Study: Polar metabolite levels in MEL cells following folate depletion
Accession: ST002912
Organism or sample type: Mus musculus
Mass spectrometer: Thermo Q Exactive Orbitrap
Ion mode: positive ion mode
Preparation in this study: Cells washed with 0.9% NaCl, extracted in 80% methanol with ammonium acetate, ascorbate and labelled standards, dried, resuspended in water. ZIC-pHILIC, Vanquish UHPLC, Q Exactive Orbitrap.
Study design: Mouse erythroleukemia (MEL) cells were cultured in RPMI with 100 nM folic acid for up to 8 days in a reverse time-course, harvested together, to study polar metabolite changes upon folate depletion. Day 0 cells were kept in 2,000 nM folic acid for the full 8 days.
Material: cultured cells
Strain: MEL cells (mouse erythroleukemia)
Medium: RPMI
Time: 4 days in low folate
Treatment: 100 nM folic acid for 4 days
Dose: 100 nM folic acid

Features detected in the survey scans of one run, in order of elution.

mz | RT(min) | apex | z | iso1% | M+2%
482.404 | 1.74 | 2.7e5 | 1 | 15 | -
490.375 | 1.74 | 2.4e5 | - | - | -
81.617 | 1.74 | 2.2e5 | - | - | -
458.347 | 1.74 | 2.1e5 | 1 | 15 | -
414.320 | 1.74 | 1.9e5 | - | - | -
214.180 | 1.74 | 1.9e5 | - | - | -
432.368 | 1.74 | 1.6e5 | 1 | 16 | -
506.287 | 1.74 | 1.5e5 | - | - | -
269.210 | 1.74 | 1.3e5 | - | - | -
466.174 | 1.74 | 1.3e5 | - | - | -
445.331 | 1.74 | 1.3e5 | - | - | -
407.355 | 1.75 | 5.9e4 | - | - | -
464.431 | 1.77 | 7.5e5 | 1 | 48 | 3
391.072 | 1.77 | 5.4e5 | - | - | -
279.158 | 1.77 | 4.9e5 | - | - | -
753.560 | 1.77 | 4.5e5 | - | - | -
530.287 | 1.77 | 4.4e5 | - | - | -
702.540 | 1.77 | 4.3e5 | - | - | -
463.418 | 1.77 | 4.3e5 | - | - | -
374.062 | 1.77 | 3.7e5 | - | - | -
842.660 | 1.77 | 3.5e5 | - | - | -
422.383 | 1.77 | 3.4e5 | - | - | -
363.310 | 1.77 | 3.2e5 | - | - | -
731.604 | 1.77 | 3.1e5 | - | - | -
394.352 | 1.77 | 3.1e5 | - | - | -
603.535 | 1.77 | 2.9e5 | - | - | -
823.638 | 1.77 | 2.9e5 | - | - | -
432.250 | 1.77 | 2.8e5 | - | - | -
705.581 | 1.77 | 2.7e5 | - | - | -
409.280 | 1.77 | 2.6e5 | - | - | -
528.271 | 1.77 | 1.7e5 | - | - | -
259.237 | 1.77 | 1.7e5 | - | - | -
533.385 | 1.77 | 1.7e5 | - | - | -
503.374 | 1.77 | 1.4e5 | - | - | -
406.294 | 1.77 | 1.3e5 | - | - | -
462.397 | 1.77 | 1.4e5 | - | - | -
329.004 | 1.79 | 7.1e5 | 1 | 17 | 28
488.358 | 1.79 | 2.3e5 | - | - | -
450.415 | 1.79 | 2.2e5 | - | - | -
286.117 | 1.79 | 2.0e5 | - | - | -
550.350 | 1.79 | 1.8e5 | - | - | -
387.192 | 1.79 | 1.5e5 | - | - | -
413.323 | 1.79 | 1.5e5 | - | - | -
448.398 | 1.79 | 1.4e5 | - | - | -
384.310 | 1.79 | 1.4e5 | - | - | -
356.279 | 1.79 | 1.3e5 | - | - | -
465.343 | 1.79 | 1.1e5 | - | - | -
294.206 | 1.79 | 1.0e5 | - | - | -
539.389 | 1.79 | 1.0e5 | - | - | -
332.206 | 1.80 | 7.6e5 | 1 | 28 | -
372.065 | 1.80 | 5.1e5 | - | - | -
532.303 | 1.80 | 8.7e4 | - | - | -
531.291 | 1.80 | 6.6e4 | - | - | -
423.387 | 1.80 | 5.3e4 | - | - | -
450.351 | 1.82 | 7.4e5 | - | - | -
327.007 | 1.82 | 6.5e5 | - | - | -
814.686 | 1.82 | 6.4e5 | - | - | -
526.313 | 1.82 | 3.1e5 | - | - | -
460.269 | 1.82 | 3.1e5 | - | - | -
437.312 | 1.82 | 2.8e5 | - | - | -
762.528 | 1.82 | 2.5e5 | - | - | -
311.185 | 1.82 | 2.5e5 | - | - | -
524.298 | 1.82 | 2.4e5 | 1 | 15 | -
382.294 | 1.82 | 2.3e5 | - | - | -
822.598 | 1.82 | 2.1e5 | - | - | -
361.273 | 1.82 | 2.1e5 | - | - | -
551.390 | 1.82 | 2.0e5 | - | - | -
536.371 | 1.82 | 1.9e5 | - | - | -
452.394 | 1.82 | 1.8e5 | - | - | -
287.148 | 1.82 | 1.7e5 | - | - | -
424.305 | 1.82 | 1.5e5 | - | - | -
499.285 | 1.82 | 1.5e5 | - | - | -
342.227 | 1.82 | 1.2e5 | - | - | -
465.377 | 1.82 | 1.2e5 | - | - | -
386.326 | 1.82 | 1.2e5 | - | - | -
338.253 | 1.82 | 1.1e5 | - | - | -
376.234 | 1.82 | 1.1e5 | - | - | -
356.352 | 1.84 | 5.3e5 | 1 | 32 | -
599.318 | 1.84 | 5.0e5 | - | - | -
324.216 | 1.84 | 3.9e5 | - | - | -
526.377 | 1.84 | 3.6e5 | - | - | -
352.305 | 1.84 | 3.6e5 | - | - | -
299.161 | 1.84 | 2.4e5 | - | - | -
464.313 | 1.84 | 2.4e5 | - | - | -
584.327 | 1.84 | 2.3e5 | - | - | -
432.237 | 1.84 | 2.2e5 | - | - | -
532.384 | 1.84 | 2.1e5 | - | - | -
330.263 | 1.84 | 2.1e5 | - | - | -
378.357 | 1.84 | 2.0e5 | - | - | -
358.295 | 1.84 | 2.0e5 | - | - | -
344.315 | 1.84 | 1.8e5 | - | - | -
359.164 | 1.84 | 1.8e5 | - | - | -
404.220 | 1.84 | 1.8e5 | - | - | -
376.060 | 1.84 | 1.7e5 | - | - | -
279.180 | 1.84 | 1.6e5 | - | - | -
538.350 | 1.84 | 1.6e5 | - | - | -
269.211 | 1.84 | 1.5e5 | - | - | -
360.310 | 1.84 | 1.5e5 | - | - | -
508.303 | 1.84 | 1.5e5 | - | - | -
350.326 | 1.84 | 1.5e5 | - | - | -
522.387 | 1.84 | 1.3e5 | - | - | -
294.227 | 1.84 | 1.3e5 | - | - | -
511.359 | 1.84 | 1.9e5 | - | - | -
356.242 | 1.86 | 5.5e5 | 1 | 28 | -
581.307 | 1.86 | 4.5e5 | - | - | -
511.395 | 1.86 | 3.3e5 | - | - | -
506.360 | 1.86 | 2.2e5 | 1 | 15 | -
494.360 | 1.86 | 2.1e5 | - | - | -
378.264 | 1.86 | 2.1e5 | - | - | -
542.324 | 1.86 | 1.8e5 | - | - | -
335.279 | 1.86 | 1.7e5 | - | - | -
548.371 | 1.86 | 1.7e5 | - | - | -
526.292 | 1.86 | 1.3e5 | - | - | -
425.301 | 1.86 | 1.2e5 | - | - | -
358.222 | 1.86 | 1.1e5 | - | - | -
426.321 | 1.86 | 1.1e5 | - | - | -
536.406 | 1.86 | 1.1e5 | - | - | -
267.195 | 1.86 | 1.1e5 | - | - | -
348.274 | 1.86 | 1.1e5 | - | - | -
328.011 | 1.86 | 1.0e5 | - | - | -
546.355 | 1.87 | 5.3e5 | 1 | 34 | -
415.211 | 1.87 | 2.0e5 | - | - | -
290.142 | 1.87 | 1.9e5 | - | - | -
324.274 | 1.87 | 5.9e4 | - | - | -
461.272 | 1.87 | 5.7e4 | - | - | -
330.336 | 1.89 | 4.0e5 | - | - | -
280.175 | 1.89 | 3.7e5 | - | - | -
316.320 | 1.89 | 3.5e5 | 1 | 12 | -
256.180 | 1.89 | 2.9e5 | - | - | -
284.185 | 1.89 | 2.2e5 | - | - | -
344.218 | 1.89 | 2.2e5 | - | - | -
400.305 | 1.89 | 1.8e5 | - | - | -
364.196 | 1.89 | 1.6e5 | - | - | -
322.185 | 1.89 | 1.4e5 | - | - | -
354.336 | 1.89 | 1.3e5 | - | - | -
398.289 | 1.89 | 1.2e5 | - | - | -
397.271 | 1.89 | 1.2e5 | - | - | -
313.273 | 1.89 | 1.2e5 | - | - | -
360.183 | 1.89 | 1.1e5 | - | - | -
538.422 | 1.89 | 1.0e5 | - | - | -
380.279 | 1.89 | 1.0e5 | - | - | -
298.237 | 1.89 | 9.9e4 | - | - | -
329.279 | 1.89 | 3.9e5 | - | - | -
508.340 | 1.89 | 3.3e5 | - | - | -
583.323 | 1.91 | 7.6e5 | - | - | -
438.297 | 1.91 | 7.2e5 | - | - | -
284.221 | 1.91 | 6.7e5 | 1 | 17 | -
568.339 | 1.91 | 6.3e5 | 1 | 37 | -
601.334 | 1.91 | 6.0e5 | 1 | 33 | -
300.216 | 1.91 | 5.7e5 | - | - | -
550.386 | 1.91 | 5.4e5 | - | - | -
518.321 | 1.91 | 5.3e5 | - | - | -
570.355 | 1.91 | 5.0e5 | - | - | -
183.078 | 1.91 | 4.6e5 | - | - | -
498.282 | 1.91 | 4.6e5 | - | - | -
191.164 | 1.91 | 4.4e5 | - | - | -
102.128 | 1.91 | 4.2e5 | - | - | -
348.201 | 1.91 | 3.9e5 | - | - | -
468.344 | 1.91 | 3.5e5 | - | - | -
320.170 | 1.91 | 3.2e5 | - | - | -
235.154 | 1.91 | 2.9e5 | - | - | -
280.211 | 1.91 | 2.8e5 | - | - | -
455.296 | 1.91 | 2.5e5 | - | - | -
452.276 | 1.91 | 2.4e5 | - | - | -
308.206 | 1.91 | 2.0e5 | - | - | -
332.279 | 1.91 | 1.6e5 | - | - | -
303.143 | 1.91 | 1.5e5 | - | - | -
309.227 | 1.91 | 1.3e5 | - | - | -
330.227 | 1.91 | 1.3e5 | - | - | -
307.247 | 1.91 | 1.2e5 | - | - | -
316.211 | 1.91 | 1.2e5 | - | - | -
374.290 | 1.91 | 1.1e5 | - | - | -
263.148 | 1.92 | 1.9e5 | - | - | -
262.164 | 1.94 | 6.3e5 | - | - | -
480.344 | 1.94 | 6.3e5 | 1 | 31 | -
510.355 | 1.94 | 6.2e5 | - | - | -
466.329 | 1.94 | 5.9e5 | 1 | 34 | -
192.138 | 1.94 | 5.4e5 | - | - | -
237.196 | 1.94 | 4.0e5 | - | - | -
440.313 | 1.94 | 2.8e5 | - | - | -
664.526 | 1.94 | 2.4e5 | - | - | -
502.292 | 1.94 | 2.4e5 | - | - | -
288.253 | 1.94 | 2.3e5 | - | - | -
200.164 | 1.94 | 2.3e5 | - | - | -
555.292 | 1.94 | 2.2e5 | - | - | -
353.305 | 1.94 | 2.1e5 | - | - | -
362.326 | 1.94 | 2.0e5 | - | - | -
500.304 | 1.94 | 1.9e5 | - | - | -
538.387 | 1.94 | 1.8e5 | - | - | -
328.320 | 1.94 | 1.8e5 | - | - | -
620.435 | 1.94 | 1.6e5 | - | - | -
270.206 | 1.94 | 1.6e5 | - | - | -
358.201 | 1.94 | 1.6e5 | - | - | -
331.340 | 1.94 | 1.6e5 | - | - | -
331.247 | 1.94 | 1.5e5 | - | - | -
277.199 | 1.94 | 1.1e5 | - | - | -
358.367 | 1.94 | 2.5e5 | - | - | -
464.283 | 1.94 | 1.8e5 | - | - | -
207.159 | 1.96 | 3.5e5 | - | - | -
517.330 | 1.96 | 3.2e5 | - | - | -
799.668 | 1.96 | 3.0e5 | - | - | -
376.305 | 1.96 | 2.9e5 | - | - | -
221.137 | 1.96 | 2.7e5 | - | - | -
519.325 | 1.96 | 2.4e5 | - | - | -
439.301 | 1.96 | 2.4e5 | - | - | -
556.396 | 1.96 | 2.0e5 | - | - | -
365.301 | 1.96 | 1.8e5 | - | - | -
504.341 | 1.96 | 1.7e5 | - | - | -
266.196 | 1.96 | 1.6e5 | - | - | -
260.131 | 1.96 | 1.5e5 | - | - | -
509.343 | 1.96 | 1.5e5 | - | - | -
302.196 | 1.96 | 1.5e5 | - | - | -
317.279 | 1.96 | 1.3e5 | - | - | -
346.258 | 1.96 | 1.3e5 | - | - | -
331.204 | 1.96 | 1.2e5 | - | - | -
496.302 | 1.96 | 1.2e5 | - | - | -
300.202 | 1.96 | 1.2e5 | - | - | -
492.308 | 1.96 | 1.2e5 | - | - | -
344.242 | 1.96 | 1.2e5 | - | - | -
302.114 | 1.96 | 1.1e5 | - | - | -
336.237 | 1.96 | 1.0e5 | - | - | -
495.327 | 1.96 | 7.3e5 | - | - | -
320.206 | 1.96 | 1.3e5 | - | - | -
378.322 | 1.96 | 1.2e5 | - | - | -
234.133 | 1.98 | 6.0e5 | - | - | -
276.138 | 1.98 | 3.4e5 | - | - | -
484.366 | 1.98 | 3.3e5 | - | - | -
428.275 | 1.98 | 3.0e5 | - | - | -
420.332 | 1.98 | 2.6e5 | - | - | -
372.238 | 1.98 | 2.4e5 | - | - | -
496.377 | 1.98 | 2.3e5 | 1 | 19 | -
729.524 | 1.98 | 2.3e5 | - | - | -
296.243 | 1.98 | 2.2e5 | - | - | -
229.199 | 1.98 | 2.2e5 | - | - | -
87.092 | 1.98 | 2.1e5 | - | - | -
466.293 | 1.98 | 2.0e5 | - | - | -
371.326 | 1.98 | 1.8e5 | - | - | -
478.292 | 1.98 | 1.8e5 | - | - | -
212.201 | 1.98 | 1.6e5 | - | - | -
255.159 | 1.98 | 1.5e5 | - | - | -
477.310 | 1.98 | 1.5e5 | - | - | -
799.637 | 1.98 | 1.4e5 | - | - | -
534.296 | 1.98 | 1.4e5 | - | - | -
288.180 | 1.98 | 1.3e5 | - | - | -
304.248 | 1.98 | 1.1e5 | - | - | -
452.313 | 1.98 | 1.1e5 | - | - | -
372.274 | 1.98 | 1.1e5 | - | - | -
265.191 | 1.99 | 2.4e5 | - | - | -
318.191 | 1.99 | 1.3e5 | - | - | -
284.170 | 1.99 | 1.2e5 | - | - | -
204.105 | 2.01 | 3.4e5 | - | - | -
448.363 | 2.01 | 1.6e5 | - | - | -
302.232 | 2.01 | 1.2e5 | - | - | -
299.277 | 2.01 | 1.2e5 | - | - | -
280.263 | 2.01 | 1.0e5 | - | - | -
290.160 | 2.01 | 9.8e4 | - | - | -
278.159 | 2.01 | 9.6e4 | - | - | -
352.196 | 2.01 | 2.4e5 | - | - | -
324.165 | 2.03 | 3.4e5 | - | - | -
261.253 | 2.03 | 3.0e5 | - | - | -
815.691 | 2.03 | 2.3e5 | - | - | -
240.143 | 2.03 | 2.2e5 | - | - | -
751.543 | 2.03 | 1.9e5 | - | - | -
740.556 | 2.03 | 1.8e5 | - | - | -
338.217 | 2.03 | 1.5e5 | - | - | -
290.196 | 2.03 | 1.4e5 | - | - | -
155.107 | 2.03 | 1.3e5 | - | - | -
282.227 | 2.03 | 1.3e5 | - | - | -
274.274 | 2.03 | 1.0e5 | - | - | -
334.331 | 2.03 | 9.4e4 | - | - | -
258.242 | 2.03 | 8.9e4 | - | - | -
476.306 | 2.04 | 5.7e5 | - | - | -
454.328 | 2.04 | 1.1e5 | - | - | -
516.305 | 2.04 | 5.7e4 | - | - | -
432.280 | 2.06 | 7.7e5 | 1 | 16 | -
242.175 | 2.06 | 5.6e5 | - | - | -
230.247 | 2.06 | 4.3e5 | - | - | -
440.276 | 2.06 | 4.0e5 | 1 | 11 | -
282.279 | 2.06 | 3.6e5 | - | - | -
432.310 | 2.06 | 3.4e5 | - | - | -
237.169 | 2.06 | 3.2e5 | - | - | -
730.571 | 2.06 | 2.3e5 | - | - | -
301.284 | 2.06 | 2.1e5 | - | - | -
168.138 | 2.06 | 1.9e5 | - | - | -
414.299 | 2.06 | 1.8e5 | - | - | -
296.170 | 2.06 | 1.7e5 | - | - | -
275.148 | 2.06 | 1.6e5 | - | - | -
78.503 | 2.06 | 1.6e5 | - | - | -
467.347 | 2.06 | 1.3e5 | - | - | -
274.201 | 2.06 | 1.3e5 | - | - | -
510.318 | 2.06 | 1.3e5 | - | - | -
304.211 | 2.06 | 1.3e5 | - | - | -
306.191 | 2.06 | 1.2e5 | - | - | -
296.206 | 2.06 | 1.1e5 | - | - | -
390.285 | 2.06 | 1.1e5 | - | - | -
490.290 | 2.06 | 9.9e4 | - | - | -
298.185 | 2.06 | 9.3e4 | - | - | -
451.324 | 2.06 | 1.4e5 | - | - | -
280.138 | 2.08 | 4.6e5 | - | - | -
298.273 | 2.08 | 4.5e5 | - | - | -
343.295 | 2.08 | 4.0e5 | 1 | 12 | -
512.334 | 2.08 | 3.7e5 | 1 | 33 | -
294.190 | 2.08 | 2.7e5 | - | - | -
263.112 | 2.08 | 2.6e5 | - | - | -
350.210 | 2.08 | 2.2e5 | 1 | 13 | -
254.159 | 2.08 | 1.9e5 | - | - | -
285.180 | 2.08 | 1.8e5 | - | - | -
358.233 | 2.08 | 1.7e5 | - | - | -
352.232 | 2.08 | 1.1e5 | - | - | -
371.228 | 2.08 | 1.0e5 | - | - | -
274.256 | 2.08 | 1.0e5 | - | - | -
314.305 | 2.08 | 9.7e4 | - | - | -
470.313 | 2.08 | 9.3e4 | - | - | -
266.172 | 2.08 | 8.9e4 | - | - | -
336.310 | 2.08 | 8.9e4 | - | - | -
495.379 | 2.08 | 2.2e5 | - | - | -
268.175 | 2.08 | 1.1e5 | - | - | -
181.170 | 2.10 | 6.3e5 | - | - | -
258.133 | 2.10 | 2.0e5 | - | - | -
217.191 | 2.10 | 1.9e5 | - | - | -
116.107 | 2.10 | 1.8e5 | - | - | -
305.152 | 2.10 | 1.7e5 | - | - | -
703.544 | 2.10 | 1.7e5 | - | - | -
279.170 | 2.10 | 1.6e5 | - | - | -
433.314 | 2.10 | 1.1e5 | - | - | -
268.211 | 2.10 | 9.1e4 | - | - | -
302.305 | 2.11 | 2.1e5 | - | - | -
282.190 | 2.11 | 1.9e5 | - | - | -
317.288 | 2.11 | 8.9e4 | - | - | -
238.201 | 2.13 | 7.0e5 | - | - | -
273.253 | 2.13 | 6.7e5 | - | - | -
286.164 | 2.13 | 4.7e5 | 1 | 7 | -
450.321 | 2.13 | 3.9e5 | - | - | -
301.293 | 2.13 | 3.2e5 | - | - | -
286.274 | 2.13 | 2.7e5 | - | - | -
210.170 | 2.13 | 2.6e5 | - | - | -
223.154 | 2.13 | 2.4e5 | - | - | -
190.089 | 2.13 | 2.1e5 | - | - | -
258.115 | 2.13 | 1.7e5 | - | - | -
321.147 | 2.13 | 1.6e5 | - | - | -
771.571 | 2.13 | 1.5e5 | - | - | -
779.539 | 2.13 | 1.5e5 | - | - | -
810.525 | 2.13 | 1.4e5 | - | - | -
75.100 | 2.13 | 1.4e5 | - | - | -
269.222 | 2.13 | 1.3e5 | - | - | -
372.259 | 2.13 | 1.3e5 | - | - | -
494.266 | 2.13 | 1.3e5 | - | - | -
416.285 | 2.13 | 1.1e5 | - | - | -
470.383 | 2.13 | 9.8e4 | - | - | -
314.148 | 2.13 | 8.6e4 | - | - | -
266.222 | 2.13 | 3.7e5 | - | - | -
526.257 | 2.13 | 2.5e5 | 1 | 48 | -
164.074 | 2.15 | 6.0e5 | - | - | -
245.186 | 2.15 | 5.0e5 | - | - | -
272.258 | 2.15 | 4.6e5 | 1 | 9 | -
212.164 | 2.15 | 4.5e5 | - | - | -
230.175 | 2.15 | 4.4e5 | - | - | -
478.301 | 2.15 | 3.5e5 | 1 | 32 | -
260.131 | 2.15 | 2.2e5 | - | - | -
528.273 | 2.15 | 1.7e5 | 1 | 15 | -
252.144 | 2.15 | 1.5e5 | - | - | -
407.311 | 2.15 | 1.5e5 | - | - | -
776.640 | 2.15 | 1.5e5 | - | - | -
315.263 | 2.15 | 1.2e5 | - | - | -
327.201 | 2.15 | 1.1e5 | - | - | -
342.238 | 2.15 | 9.8e4 | - | - | -
302.269 | 2.15 | 9.6e4 | - | - | -
281.095 | 2.15 | 9.5e4 | - | - | -
326.196 | 2.15 | 8.4e4 | - | - | -
275.232 | 2.16 | 4.1e5 | - | - | -
437.242 | 2.16 | 5.5e4 | - | - | -
233.138 | 2.18 | 6.9e5 | - | - | -
215.127 | 2.18 | 6.1e5 | - | - | -
219.112 | 2.18 | 4.9e5 | - | - | -
380.255 | 2.18 | 4.2e5 | 1 | 10 | -
316.284 | 2.18 | 4.1e5 | - | - | -
142.123 | 2.18 | 4.0e5 | - | - | -
172.133 | 2.18 | 3.6e5 | - | - | -
210.133 | 2.18 | 2.7e5 | - | - | -
165.112 | 2.18 | 2.1e5 | - | - | -
450.269 | 2.18 | 2.0e5 | - | - | -
156.149 | 2.18 | 1.9e5 | - | - | -
158.117 | 2.18 | 1.9e5 | - | - | -
324.201 | 2.18 | 1.6e5 | - | - | -
675.541 | 2.18 | 1.4e5 | - | - | -
153.139 | 2.18 | 1.3e5 | - | - | -
254.247 | 2.18 | 1.3e5 | - | - | -
378.239 | 2.18 | 1.3e5 | - | - | -
318.227 | 2.18 | 1.0e5 | - | - | -
282.217 | 2.18 | 9.9e4 | - | - | -
314.268 | 2.18 | 8.8e4 | - | - | -
326.378 | 2.18 | 8.4e4 | - | - | -
433.242 | 2.18 | 8.1e4 | - | - | -
461.272 | 2.18 | 7.9e4 | - | - | -
283.175 | 2.18 | 4.1e5 | - | - | -
328.232 | 2.18 | 3.1e5 | - | - | -
405.271 | 2.18 | 1.1e5 | - | - | -
288.126 | 2.18 | 1.1e5 | - | - | -
209.138 | 2.20 | 4.4e5 | - | - | -
287.232 | 2.20 | 3.9e5 | - | - | -
